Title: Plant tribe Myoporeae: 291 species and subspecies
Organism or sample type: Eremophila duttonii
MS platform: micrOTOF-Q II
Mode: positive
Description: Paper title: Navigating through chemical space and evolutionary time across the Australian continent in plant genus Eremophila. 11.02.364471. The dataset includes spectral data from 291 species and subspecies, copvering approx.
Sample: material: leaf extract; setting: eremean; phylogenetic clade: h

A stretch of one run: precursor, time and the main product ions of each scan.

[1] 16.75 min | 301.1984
strong (>30%): 159.0801 177.0917 245.1508
medium (5-30%): 69.0699 131.0853 163.0731 178.0954 203.1037 217.1254 231.1377

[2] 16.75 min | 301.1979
strong (>30%): 69.0693 159.0810 177.0899 245.1538
medium (5-30%): 163.0750 171.0794 191.1056 217.1246 227.1462 231.1362

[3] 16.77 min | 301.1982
strong (>30%): 177.0907 245.1545
medium (5-30%): 69.0697 137.0586 159.0791 189.0906 191.1085 203.1043 231.1389 259.1681

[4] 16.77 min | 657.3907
strong (>30%): 339.1929 340.1927 341.2060
medium (5-30%): 357.2092 497.3098 498.3912
weak (<5%): 342.2011

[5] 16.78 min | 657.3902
strong (>30%): 339.1940 341.2032
medium (5-30%): 340.1967 357.2151 497.3048 497.8211
weak (<5%): 342.2083

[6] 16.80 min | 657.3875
strong (>30%): 339.1943 341.2062
medium (5-30%): 340.1962 342.2082 357.2081 497.3100 497.8214
weak (<5%): 177.1079 339.3300 496.2792

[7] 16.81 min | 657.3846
strong (>30%): 339.1914 341.2075
medium (5-30%): 337.1890 340.1960 497.3098 497.8079
weak (<5%): 342.2077 357.2112

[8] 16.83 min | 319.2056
strong (>30%): 177.0910 191.1064 245.1528
medium (5-30%): 69.0689 137.0592 159.0787 171.0804 189.0909 231.1368 301.2158

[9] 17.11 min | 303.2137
strong (>30%): 159.0831 161.0947 173.0961 175.1119
medium (5-30%): 121.0648 147.0823 162.0962 187.1136 215.1451 229.1558

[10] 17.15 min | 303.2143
strong (>30%): 121.0656 159.0804 161.0966 173.0957 175.1102
medium (5-30%): 69.0695 147.0809 187.1105 215.1419 229.1584

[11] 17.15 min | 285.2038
strong (>30%): 161.0966
medium (5-30%): 69.0692 105.0711 121.0606 147.0788 159.0794 162.0971 173.0973 175.1124 215.1456

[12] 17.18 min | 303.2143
strong (>30%): 121.0639 159.0787 161.0966 173.0949 175.1115
medium (5-30%): 69.0691 147.0809 162.0972 215.1423 229.1616

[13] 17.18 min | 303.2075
strong (>30%): 161.0952 173.0961 175.1101
medium (5-30%): 69.0679 121.0641 147.0801 159.0817 187.1109 215.1451 229.1575

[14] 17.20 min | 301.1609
strong (>30%): 69.0688 121.0644 147.0820 159.0854 161.0959 173.0943 175.1096 215.1415 229.1617
medium (5-30%): 201.1255

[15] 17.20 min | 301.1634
strong (>30%): 159.0816 161.0956 173.0963 175.1111
medium (5-30%): 69.0692 121.0636 147.0797 187.1143 215.1449 229.1547

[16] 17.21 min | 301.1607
strong (>30%): 69.0677 121.0640 159.0803 161.0958 173.0953 175.1089
medium (5-30%): 147.0809 187.1140 215.1462 229.1271

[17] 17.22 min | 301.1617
strong (>30%): 69.0693 121.0664 159.0811 161.0954 173.0971 175.1096 227.1064
medium (5-30%): 215.1446 229.1266 243.0991

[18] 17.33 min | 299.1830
strong (>30%): 191.1053 201.0909 207.1378 215.1068 215.1711 227.1537 229.1227 243.1296 245.1458 283.1646

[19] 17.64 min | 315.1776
strong (>30%): 69.0698 123.1147 159.0802 177.0928
medium (5-30%): 81.0684 83.0821 109.1015 111.1178 163.0773 173.0568

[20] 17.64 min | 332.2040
strong (>30%): 69.0693 177.0903
medium (5-30%): 95.0836 109.1013 111.1197 121.0976 139.1126 157.0804 159.0851 178.0906

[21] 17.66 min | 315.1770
strong (>30%): 69.0688 159.0809 177.0907
medium (5-30%): 81.0671 109.1008 111.1179 123.1166 131.0851 163.0777 297.1886

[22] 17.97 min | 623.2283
strong (>30%): 242.1179 273.1467 273.1855 291.1410 295.1645 605.2386 606.2028
medium (5-30%): 313.1838 495.3469 573.2256

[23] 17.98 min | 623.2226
strong (>30%): 605.2484 606.2460
medium (5-30%): 273.1429 517.2227 563.2156

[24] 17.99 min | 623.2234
strong (>30%): 605.2280 606.2463
medium (5-30%): 297.2073 299.2057 587.3844 605.4011

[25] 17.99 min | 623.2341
strong (>30%): 177.0914 191.1073 243.1453 297.1834 329.1743 563.8704 573.2369 605.2365 606.2296 621.3705

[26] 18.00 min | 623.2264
strong (>30%): 297.1908 605.2463
medium (5-30%): 109.1277 193.1320 299.2021 313.1762 315.1867 606.2597

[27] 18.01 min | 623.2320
strong (>30%): 147.0852 177.0945 297.1912 517.2604 605.2526 606.2257
medium (5-30%): 83.0456 187.0802 545.2158 547.2532

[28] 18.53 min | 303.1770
strong (>30%): 191.0687
medium (5-30%): 69.0707 71.0864 109.1009 145.0632 163.0773 173.0572 177.0857 192.0743 193.0740

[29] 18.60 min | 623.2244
strong (>30%): 605.2314 605.2927 606.2240
medium (5-30%): 208.0898 211.1394 269.2047 299.2040 338.2684 385.2677 606.2881

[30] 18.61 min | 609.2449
strong (>30%): 215.1092 279.1889 297.1902 299.2252 411.3130 477.6868 591.2584

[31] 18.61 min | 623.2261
strong (>30%): 605.2411 606.2352
medium (5-30%): 177.0898 273.1470 299.1993 527.1879 545.2175 546.2197 573.2513 606.3273

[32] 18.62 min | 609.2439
strong (>30%): 269.1600 297.1833 298.1875 299.1986 591.4731

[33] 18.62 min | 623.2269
strong (>30%): 605.2341 606.2299
medium (5-30%): 173.0977 177.0849 288.1660 299.2044 321.1653 545.2109 546.2221

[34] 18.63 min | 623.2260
strong (>30%): 605.2320 606.2482
medium (5-30%): 177.0973 299.2039 308.2072 545.2198 546.2208 573.2081 595.3448 607.2385

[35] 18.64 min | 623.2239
strong (>30%): 605.2374 606.2302
medium (5-30%): 227.1023 257.1532 258.1725 299.2013 545.2078 546.2358 573.1924 607.2419

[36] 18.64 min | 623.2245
strong (>30%): 605.2424 606.2383
medium (5-30%): 178.0975 333.2394 541.8326 545.2274 573.1921 574.2140 605.4000 607.2611

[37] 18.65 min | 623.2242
strong (>30%): 605.2345 606.2259
medium (5-30%): 177.0887 199.1408 299.2054 472.2740 545.2115 546.2039 573.1873 607.2710

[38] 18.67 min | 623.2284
strong (>30%): 545.2169 605.2449 606.2450
medium (5-30%): 471.1892 507.2949 546.2227 574.2095 605.3595 607.2380

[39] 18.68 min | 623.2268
strong (>30%): 605.2429 606.2362
medium (5-30%): 277.1637 545.2018 545.2892 546.2208 606.5089 606.6343 607.2578

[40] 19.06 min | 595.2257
strong (>30%): 83.0498 166.0729 167.0765 299.2057

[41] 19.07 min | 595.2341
strong (>30%): 83.0502 153.0948 211.1463 299.1955 535.4133 568.0333 580.4214

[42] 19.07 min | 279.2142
strong (>30%): 67.0540 81.0693 95.0851 109.1011
medium (5-30%): 79.0553 93.0680 107.0933 121.0975 123.1174 149.1544

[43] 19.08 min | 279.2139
strong (>30%): 67.0544 81.0700 95.0855 109.1007
medium (5-30%): 79.0543 93.0679 107.0861 121.0993 123.1176 135.1180

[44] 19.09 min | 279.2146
strong (>30%): 67.0541 81.0694 95.0860 109.1002
medium (5-30%): 68.0563 79.0585 82.0732 93.0715 107.0856 123.1168

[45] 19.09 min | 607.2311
strong (>30%): 177.0905 274.1542 299.1931 300.1947 547.2266 579.2523

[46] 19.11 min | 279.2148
strong (>30%): 67.0541 81.0702 95.0858 109.1012
medium (5-30%): 69.0678 79.0538 93.0675 96.0886 123.1159 135.1148

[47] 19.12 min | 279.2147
strong (>30%): 67.0540 81.0698 95.0856 109.1018
medium (5-30%): 79.0544 82.0707 97.1020 107.0864 121.1031 123.1178

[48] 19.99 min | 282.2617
strong (>30%): 69.0696 71.0854 83.0850 93.0702 97.0651 97.1011
medium (5-30%): 81.0690 86.0580 95.0857 114.0920

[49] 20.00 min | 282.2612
strong (>30%): 69.0700 83.0857 93.0705 95.0860 97.0644 97.1017 100.0746 111.1155 114.0920 121.1006

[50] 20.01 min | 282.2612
strong (>30%): 69.0702 71.0850 81.0701 83.0847 95.0861 97.1009 100.0758
medium (5-30%): 67.0543 93.0697 114.0915

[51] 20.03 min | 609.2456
strong (>30%): 151.0961 247.2379 282.3046 335.3156 551.5222 578.2371 591.2505 591.3488 592.3444 607.2776

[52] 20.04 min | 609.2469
strong (>30%): 591.2562
medium (5-30%): 135.1080 229.1152 256.1904 531.2650 532.2457 559.2173 577.2635 592.2344 593.2603

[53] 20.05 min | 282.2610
strong (>30%): 69.0696 83.0849 95.0848 97.1003 100.0765 114.0912
medium (5-30%): 71.0857 81.0695 86.0603 97.0640

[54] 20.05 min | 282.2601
strong (>30%): 69.0690 71.0848 83.0850 95.0845 97.0647 97.1020 100.0757 114.0898
medium (5-30%): 81.0692 93.0698

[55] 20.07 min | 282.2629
strong (>30%): 69.0691 81.0705 83.0855 97.1017 100.0766
medium (5-30%): 71.0841 93.0683 95.0860 111.0802 135.1144

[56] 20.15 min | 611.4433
strong (>30%): 609.2695
medium (5-30%): 335.2625 592.2525 592.3171

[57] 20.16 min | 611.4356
strong (>30%): 609.2720
medium (5-30%): 171.0749 259.2091 333.2491 335.2571 548.3327 551.2664 591.2490 593.4829 609.4525

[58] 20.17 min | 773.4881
strong (>30%): 259.2065 335.2549 611.4634 612.4677
medium (5-30%): 241.1993 333.2433 336.2701 613.4647 756.5370 773.4960

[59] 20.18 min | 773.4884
strong (>30%): 335.2605 611.4628 612.4698
medium (5-30%): 149.1289 259.2086 260.2215 261.2204 333.2437 336.2662 594.4575

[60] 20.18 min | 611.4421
strong (>30%): 609.2698
medium (5-30%): 109.1015 259.2056 260.2096 261.2322 299.1942 333.2357 334.2663 335.2475 591.2925

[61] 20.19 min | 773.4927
strong (>30%): 335.2535 611.4651 612.4756
medium (5-30%): 135.1147 259.2017 333.2410 336.2581 613.4788 737.4990 755.5070

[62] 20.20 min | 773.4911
strong (>30%): 335.2606 611.4625 612.4622
medium (5-30%): 259.2059 333.2455 334.2437 336.2601 461.3291 613.4659 755.4924

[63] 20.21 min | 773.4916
strong (>30%): 611.4656
medium (5-30%): 259.2033 333.2419 335.2576 336.2662 612.4637 613.4661 755.5025
weak (<5%): 241.1861 593.4479

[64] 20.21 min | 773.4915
strong (>30%): 611.4714 612.4738
medium (5-30%): 85.0289 259.2028 260.2082 333.2462 334.2496 335.2635 593.4489 613.4704

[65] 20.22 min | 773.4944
strong (>30%): 611.4667 612.4622
medium (5-30%): 257.1894 259.2053 261.2173 333.2410 335.2581 612.6166 613.4684 773.5006

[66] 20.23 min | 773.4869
strong (>30%): 611.4651 612.4671
medium (5-30%): 199.1390 259.2004 333.2404 334.3102 335.2587 336.2548 593.4463 613.4654

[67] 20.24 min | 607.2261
strong (>30%): 135.1190 189.0994 241.1227 273.2168 283.1830 297.1772 314.2485 547.3193 549.2472 591.2358

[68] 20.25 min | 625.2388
strong (>30%): 175.0776 177.0912 229.1274 271.1601 297.1850 301.2187 538.2452 573.3913 608.2671 608.3191

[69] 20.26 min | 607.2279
strong (>30%): 109.1040 177.0921 189.0920 255.1558 273.1437 297.1825 317.2176 471.6645 547.2713 591.3245

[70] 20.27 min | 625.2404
strong (>30%): 177.0901 229.1284 231.1374 297.1908 301.2161 538.2618 581.2505 607.2554 608.2583 608.3580

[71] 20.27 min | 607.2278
strong (>30%): 177.0870 190.1335 205.1344 276.2031 293.1410 297.1903 301.2548 446.2747 547.2193 591.3184

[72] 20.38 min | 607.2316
strong (>30%): 299.1902 315.2419 372.1128 547.2360

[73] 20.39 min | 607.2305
strong (>30%): 187.1021 241.1309 297.2034 300.1904 547.2026

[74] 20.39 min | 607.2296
strong (>30%): 165.0871 177.0938 213.1187 299.1904 301.2317 353.2582 436.2622 473.3337 547.2311

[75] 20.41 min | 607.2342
strong (>30%): 177.0890 215.1476 299.1921 313.2539 330.2054 471.3123 547.2332

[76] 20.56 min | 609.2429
strong (>30%): 177.0920 299.1924 591.2549 592.2376 592.2815 607.2723
medium (5-30%): 212.1700 217.1159 441.3795 532.2227

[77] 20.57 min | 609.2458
strong (>30%): 173.0944 177.0872 300.2007 591.2532 592.2951 607.2479
medium (5-30%): 175.1065 241.1381 297.1863 592.4003

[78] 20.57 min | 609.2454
strong (>30%): 177.0883 591.2528 592.2619
medium (5-30%): 109.0987 186.1044 298.1851 299.1934 306.1473 532.2324 565.4056

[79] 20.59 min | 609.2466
strong (>30%): 591.2524 592.2623
medium (5-30%): 531.2385 532.2331 550.2569 559.2317 593.2371 593.2962 593.3751
weak (<5%): 299.1982

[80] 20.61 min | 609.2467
strong (>30%): 591.2588 592.2621
medium (5-30%): 531.2352 532.2417 559.2385 593.2609
weak (<5%): 550.2676

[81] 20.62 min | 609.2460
strong (>30%): 591.2574 592.2567
medium (5-30%): 531.2366 559.2391 593.2581
weak (<5%): 550.2505

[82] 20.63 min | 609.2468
strong (>30%): 591.2580 592.2596
medium (5-30%): 531.2411 550.2506 559.2302 593.2545

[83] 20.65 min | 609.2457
strong (>30%): 591.2560 592.2602
medium (5-30%): 531.2401 559.2272 593.2679

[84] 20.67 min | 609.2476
strong (>30%): 591.2577 592.2610
medium (5-30%): 531.2380 559.2330 593.2754
weak (<5%): 532.2449

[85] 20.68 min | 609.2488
strong (>30%): 591.2587 592.2629
medium (5-30%): 531.2374 559.2255
weak (<5%): 593.2690

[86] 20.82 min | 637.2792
strong (>30%): 581.2408
medium (5-30%): 337.0144 393.0901 525.1842 525.2439 580.9733 582.2432 583.2504
weak (<5%): 231.0919

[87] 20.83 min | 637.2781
strong (>30%): 581.2415 582.2412
medium (5-30%): 149.0393 393.0962 525.1621 583.2318 583.3063

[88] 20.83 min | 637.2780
strong (>30%): 581.2365 582.2341
medium (5-30%): 393.0925 525.1785 582.3271 583.2406
weak (<5%): 239.1194 352.0583 581.4524

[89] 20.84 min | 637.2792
strong (>30%): 581.2349 582.2440
medium (5-30%): 280.1681 393.0850 469.1729 525.1716 525.2604 526.1716 582.3323
weak (<5%): 584.3035

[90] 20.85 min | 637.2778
strong (>30%): 581.2462
medium (5-30%): 223.1166 295.1145 337.0321 393.1076 525.1765 582.2421 583.2666

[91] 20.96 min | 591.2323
strong (>30%): 115.0855 177.0903 229.1197 283.2094 297.1753 297.2159 299.2122 589.2305 589.2788 589.3852

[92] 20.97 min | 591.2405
strong (>30%): 123.1369 185.1089 229.1241 273.2047 299.2003 313.2698 589.2053 589.2659

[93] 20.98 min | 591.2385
strong (>30%): 229.1776 243.1430 273.1397 299.1968 334.2317 589.2390

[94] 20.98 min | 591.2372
strong (>30%): 232.2243 241.1204 243.1392 244.1455 297.1540 299.1965 314.1991 589.2408 589.2885 589.3427

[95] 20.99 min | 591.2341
strong (>30%): 107.0809 125.1000 177.0931 229.1374 297.1920 299.2079 301.2032 333.1777 353.2025 589.2765

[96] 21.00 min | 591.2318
strong (>30%): 175.0800 229.1508 243.1444 299.2065 300.2078 589.2453

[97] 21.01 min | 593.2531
strong (>30%): 591.2596
medium (5-30%): 275.1460 299.2406 373.1806 533.2395 591.4715

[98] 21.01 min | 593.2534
strong (>30%): 591.2561
medium (5-30%): 97.0615 109.1026 227.1788 229.1205 245.1355 297.1880 300.2118 532.3353 533.2454

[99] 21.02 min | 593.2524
strong (>30%): 591.2560
medium (5-30%): 227.1377 243.1447 299.1971 343.3064 447.2166 533.2515 591.4286
weak (<5%): 95.1016 158.0800

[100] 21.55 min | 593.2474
strong (>30%): 159.1292 177.0909 178.0894 255.1395 273.1474 285.1974 299.2032 301.2042 533.2527 574.3846
